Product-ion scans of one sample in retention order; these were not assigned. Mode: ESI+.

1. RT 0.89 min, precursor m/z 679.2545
    (365.1334 100)
    (337.1027 69)
    (366.1357 28)
    (338.1051 13)
    (335.1877 7)
    (339.1083 7)
    (157.0989 6)
    (337.1512 6)
    (378.1523 5)
    (501.2749 5)
    (427.1105 5)
    (496.9975 5)
    (222.8753 5)
    (482.1382 5)
    (205.0921 5)
    (322.0940 5)
    (342.0840 5)
    (415.1241 5)

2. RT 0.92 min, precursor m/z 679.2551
    (365.1335 100)
    (337.1023 49)
    (366.1353 43)
    (338.1060 26)
    (367.1436 11)
    (224.0790 7)
    (448.8657 6)
    (177.0920 6)
    (146.0638 6)
    (365.7108 6)
    (418.0378 6)
    (512.4919 6)
    (323.9454 5)
    (339.1020 5)
    (504.1904 5)
    (205.0950 5)
    (335.1914 5)
    (352.0136 5)

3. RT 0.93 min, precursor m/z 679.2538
    (365.1349 100)
    (337.1036 42)
    (366.1379 25)
    (338.1046 15)
    (367.1424 7)
    (576.1651 6)
    (595.4266 6)
    (476.8663 6)
    (339.1042 5)
    (413.0934 5)
    (164.0752 5)
    (200.0611 5)
    (288.0189 5)
    (362.2214 5)
    (188.0674 5)
    (197.9912 5)
    (227.0860 5)
    (336.1130 5)

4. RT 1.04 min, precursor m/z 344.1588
    (163.0745 100)
    (105.0327 65)
    (164.0772 38)
    (183.0968 11)
    (110.1281 7)
    (195.0814 6)
    (237.0590 6)
    (112.0896 6)
    (157.9649 6)
    (327.0782 6)
    (122.9845 6)
    (129.0569 5)
    (193.0430 5)
    (262.1220 5)
    (149.9848 5)
    (181.0454 5)
    (281.0769 5)
    (328.0757 5)

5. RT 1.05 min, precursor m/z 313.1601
    (149.0590 100)
    (177.0885 44)
    (105.0319 34)
    (313.1570 29)
    (311.2530 9)
    (155.0697 7)
    (271.2624 7)
    (184.1078 6)
    (217.9991 6)
    (130.0639 6)
    (157.0790 5)
    (123.0426 5)
    (155.1019 5)
    (275.1950 5)
    (211.1439 5)
    (123.1146 5)
    (252.9970 5)
    (271.0157 5)

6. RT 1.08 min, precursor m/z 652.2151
    (337.1041 100)
    (338.1068 29)
    (339.1024 11)
    (337.1489 8)
    (457.3168 7)
    (105.0329 7)
    (243.9342 7)
    (149.0172 6)
    (313.1765 6)
    (129.9687 6)
    (219.0924 6)
    (295.1807 6)
    (438.0309 6)
    (629.5607 6)
    (262.9272 6)
    (531.0975 6)
    (506.9709 5)
    (247.1242 5)

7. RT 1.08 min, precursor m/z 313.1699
    (149.0588 100)
    (177.0880 71)
    (105.0330 20)
    (150.0618 12)
    (279.0771 8)
    (200.0639 8)
    (250.1526 8)
    (293.0322 7)
    (148.8328 7)
    (166.9831 7)
    (191.0345 7)
    (271.0320 7)
    (123.0417 6)
    (243.1710 6)
    (280.2275 6)
    (291.1212 6)
    (133.1428 6)
    (179.1031 6)

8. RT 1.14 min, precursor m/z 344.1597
    (163.0740 100)
    (105.0329 62)
    (164.0789 24)
    (106.0334 9)
    (327.0779 7)
    (257.0322 7)
    (310.1682 7)
    (197.1221 6)
    (340.2113 6)
    (220.1029 6)
    (297.0672 5)
    (110.0342 5)
    (125.0590 5)
    (215.1114 5)
    (116.9830 5)
    (165.0975 5)
    (244.8542 5)
    (294.6870 5)

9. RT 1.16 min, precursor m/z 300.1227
    (177.0894 100)
    (105.0332 25)
    (178.0931 17)
    (257.2459 16)
    (275.2675 9)
    (239.2311 7)
    (137.0592 7)
    (159.0837 7)
    (131.8955 7)
    (163.0679 7)
    (267.1446 7)
    (205.0979 6)
    (289.1165 6)
    (106.0378 6)
    (179.0898 6)
    (298.1957 6)
    (154.9112 6)
    (242.0190 6)

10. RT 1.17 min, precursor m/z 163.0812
    (105.0335 100)
    (161.0944 15)
    (143.1043 12)
    (139.9798 11)
    (137.0922 9)
    (100.0327 9)
    (118.0456 7)
    (105.0696 7)
    (107.0372 7)
    (138.0974 7)
    (159.9701 6)
    (107.0721 6)
    (115.0534 6)
    (140.0269 6)
    (145.0013 5)
    (106.0395 5)
    (100.9903 5)

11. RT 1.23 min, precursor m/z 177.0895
    (177.0898 100)
    (105.0324 56)
    (123.0420 33)
    (106.0352 21)
    (142.0923 8)
    (147.0291 8)
    (135.9632 6)
    (122.9844 6)
    (158.9622 6)
    (106.9922 5)
    (132.1079 5)
    (103.9801 5)
    (131.9799 5)
    (100.0326 5)
    (114.9683 5)
    (124.0481 5)
    (146.0710 5)
    (161.0973 5)

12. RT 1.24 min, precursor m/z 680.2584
    (365.1349 100)
    (337.1023 56)
    (366.1353 42)
    (338.1058 12)
    (205.0950 9)
    (367.1399 8)
    (408.0977 7)
    (594.5679 7)
    (534.1487 6)
    (395.1452 5)
    (637.0753 5)
    (247.0867 5)
    (359.2118 5)
    (339.1173 5)
    (365.2913 5)
    (369.1100 5)
    (402.0836 5)
    (507.3066 5)

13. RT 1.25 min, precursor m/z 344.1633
    (163.0739 100)
    (105.0325 55)
    (164.0778 20)
    (183.0957 10)
    (106.0367 6)
    (311.0897 5)
    (171.0227 4)
    (151.0701 4)
    (287.1624 4)
    (319.0261 4)
    (201.1141 4)
    (253.0683 4)
    (327.0764 4)
    (115.0899 3)

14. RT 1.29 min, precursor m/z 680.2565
    (365.1334 100)
    (337.1027 35)
    (366.1380 25)
    (338.1060 16)
    (367.1339 5)
    (560.2088 5)
    (575.5493 5)
    (189.0747 4)
    (321.0996 4)
    (383.0860 4)
    (484.5334 4)
    (267.0698 4)
    (270.9828 4)
    (403.1047 4)
    (591.1550 4)
    (163.0754 4)
    (214.0105 4)
    (338.1388 4)

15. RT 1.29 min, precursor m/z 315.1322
    (149.0584 100)
    (177.0895 71)
    (105.0319 48)
    (313.1604 19)
    (106.0378 11)
    (150.0633 10)
    (123.0439 9)
    (178.0957 7)
    (240.9037 6)
    (221.1009 6)
    (315.1283 6)
    (215.0443 5)
    (222.9435 5)
    (232.0410 5)
    (242.9601 5)
    (272.9139 5)
    (279.0239 5)
    (118.0930 5)

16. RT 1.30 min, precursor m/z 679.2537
    (365.1339 100)
    (337.1024 59)
    (338.1068 13)
    (366.1373 11)
    (344.1536 5)
    (229.9168 5)
    (417.4767 5)
    (517.2464 5)
    (173.0487 5)
    (239.0004 5)
    (261.0542 4)
    (350.1805 4)
    (355.1948 4)
    (637.5217 4)
    (205.0920 4)
    (263.0334 4)
    (403.1645 4)
    (436.2224 4)

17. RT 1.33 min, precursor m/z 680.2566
    (365.1334 100)
    (337.1021 77)
    (338.1079 19)
    (366.1360 19)
    (367.1385 8)
    (456.1099 7)
    (386.2678 7)
    (214.9830 6)
    (329.8584 6)
    (227.0948 6)
    (469.5527 6)
    (638.3303 6)
    (164.0798 5)
    (393.0848 5)
    (563.1064 5)
    (285.9575 5)
    (339.1413 5)
    (481.9591 5)

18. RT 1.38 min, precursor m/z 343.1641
    (163.0737 100)
    (105.0330 49)
    (183.0965 28)
    (164.0748 18)
    (327.0839 10)
    (165.0796 10)
    (185.0801 8)
    (173.0096 6)
    (209.0774 6)
    (241.0086 6)
    (164.0441 6)
    (285.0337 6)
    (341.0111 6)
    (341.3012 6)
    (185.1062 6)
    (192.0745 6)
    (327.0587 6)
    (91.0503 6)

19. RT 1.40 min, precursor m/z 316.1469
    (149.0592 100)
    (177.0895 90)
    (105.0318 75)
    (150.0636 17)
    (200.0976 8)
    (227.0979 8)
    (215.0209 7)
    (249.0218 7)
    (163.0043 7)
    (188.0455 7)
    (189.1212 7)
    (107.0351 6)
    (194.0552 6)
    (291.1482 6)
    (234.2267 6)
    (106.0376 6)
    (156.0749 6)
    (163.0754 6)

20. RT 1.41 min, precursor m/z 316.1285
    (149.0593 100)
    (177.0883 86)
    (105.0336 69)
    (178.0939 19)
    (150.0639 11)
    (314.1678 9)
    (227.0859 8)
    (177.1634 8)
    (183.1002 7)
    (151.0726 7)
    (123.0493 6)
    (106.0378 6)
    (177.0152 6)
    (281.1434 6)
    (173.1377 5)
    (201.1169 5)
    (227.8925 5)
    (256.0450 5)

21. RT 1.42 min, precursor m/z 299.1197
    (177.0903 100)
    (105.0319 35)
    (257.2449 19)
    (178.0930 16)
    (239.2321 8)
    (123.0431 7)
    (192.0828 7)
    (297.2205 7)
    (289.0995 6)
    (143.1233 6)
    (195.1202 5)
    (282.2178 5)
    (179.0951 5)
    (183.1325 5)
    (214.0483 5)
    (226.0505 5)
    (275.2545 5)
    (283.0601 5)

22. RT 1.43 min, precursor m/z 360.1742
    (163.0737 100)
    (105.0322 25)
    (164.0779 15)
    (321.1076 4)
    (149.0276 4)
    (201.1130 4)
    (342.1612 3)
    (177.0882 3)
    (107.0824 3)
    (129.0500 3)
    (165.0847 3)
    (254.0604 3)
    (357.2324 3)
    (106.0377 3)
    (139.9350 3)
    (219.0864 3)
    (233.0809 3)
    (293.0714 3)

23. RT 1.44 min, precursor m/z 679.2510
    (365.1340 100)
    (337.1021 54)
    (366.1389 28)
    (483.3336 8)
    (383.0921 8)
    (444.0974 7)
    (367.1399 7)
    (359.0045 6)
    (485.0279 6)
    (139.0404 5)
    (357.9693 5)
    (523.0504 5)
    (605.1487 5)
    (624.0500 5)
    (431.5057 5)
    (507.0557 5)
    (570.0150 5)
    (291.0939 5)

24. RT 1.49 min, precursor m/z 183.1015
    (183.0984 100)
    (165.0891 29)
    (97.9680 19)
    (141.9531 18)
    (133.0258 12)
    (181.0824 10)
    (125.0558 9)
    (154.0586 9)
    (159.9634 8)
    (99.0433 7)
    (143.9927 7)
    (174.0676 7)
    (109.0935 6)
    (93.0713 6)
    (123.0797 6)
    (137.0549 6)
    (176.0721 6)
    (113.9600 6)

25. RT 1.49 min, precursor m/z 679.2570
    (365.1357 100)
    (337.1037 76)
    (366.1406 33)
    (338.1058 14)
    (379.1038 7)
    (368.1288 7)
    (367.1485 7)
    (510.9311 7)
    (534.6816 7)
    (141.0544 6)
    (164.0747 6)
    (268.9803 6)
    (449.0930 6)
    (651.5584 6)
    (245.9410 6)
    (183.0975 5)
    (189.0583 5)
    (268.9249 5)

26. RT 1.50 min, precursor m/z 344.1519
    (163.0745 100)
    (105.0319 36)
    (164.0768 24)
    (106.0353 12)
    (183.0975 10)
    (185.0772 8)
    (283.2206 6)
    (175.1158 5)
    (143.1114 5)
    (125.1279 4)
    (165.0811 4)
    (185.1098 4)
    (215.0384 4)
    (215.0967 4)
    (317.0263 4)
    (269.2086 4)
    (130.0479 4)
    (170.0542 4)

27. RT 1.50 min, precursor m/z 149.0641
    (105.0325 100)
    (117.0368 19)
    (123.0373 18)
    (113.9634 17)
    (121.0255 17)
    (106.0389 17)
    (132.0028 17)
    (133.0613 16)
    (127.0515 15)
    (134.0412 15)
    (105.0736 14)
    (140.9623 14)
    (130.0051 12)

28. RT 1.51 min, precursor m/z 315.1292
    (149.0580 100)
    (105.0318 59)
    (177.0896 59)
    (178.0938 20)
    (313.1595 16)
    (263.0876 10)
    (151.0579 10)
    (149.0876 6)
    (150.0631 6)
    (106.0356 5)
    (155.0696 5)
    (227.0978 5)
    (282.6889 5)
    (311.1036 5)
    (201.1225 5)
    (290.0534 5)
    (292.0563 5)
    (123.0494 5)

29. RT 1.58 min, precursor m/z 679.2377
    (365.1335 100)
    (337.1003 39)
    (366.1364 34)
    (338.1060 17)
    (197.0159 9)
    (365.2013 8)
    (153.0510 7)
    (343.9692 7)
    (180.9730 7)
    (383.0953 7)
    (447.1359 7)
    (538.9147 7)
    (284.0376 6)
    (262.0864 6)
    (532.6332 6)
    (264.0469 6)
    (451.0458 6)
    (179.0631 5)

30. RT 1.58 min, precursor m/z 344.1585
    (163.0741 100)
    (105.0323 47)
    (164.0788 18)
    (327.0857 7)
    (171.1006 5)
    (326.0168 5)
    (293.2075 5)
    (297.1527 5)
    (169.0756 5)
    (194.0856 5)
    (266.9950 5)
    (283.2608 5)
    (325.6579 5)
    (106.0386 4)
    (145.0204 4)
    (181.0827 4)
    (265.0882 4)
    (305.1291 4)

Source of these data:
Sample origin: Homo sapiens
MS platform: maXis
Study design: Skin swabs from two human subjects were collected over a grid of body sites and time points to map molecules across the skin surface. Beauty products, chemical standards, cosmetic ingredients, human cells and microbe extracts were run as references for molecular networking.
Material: skin swab
Title: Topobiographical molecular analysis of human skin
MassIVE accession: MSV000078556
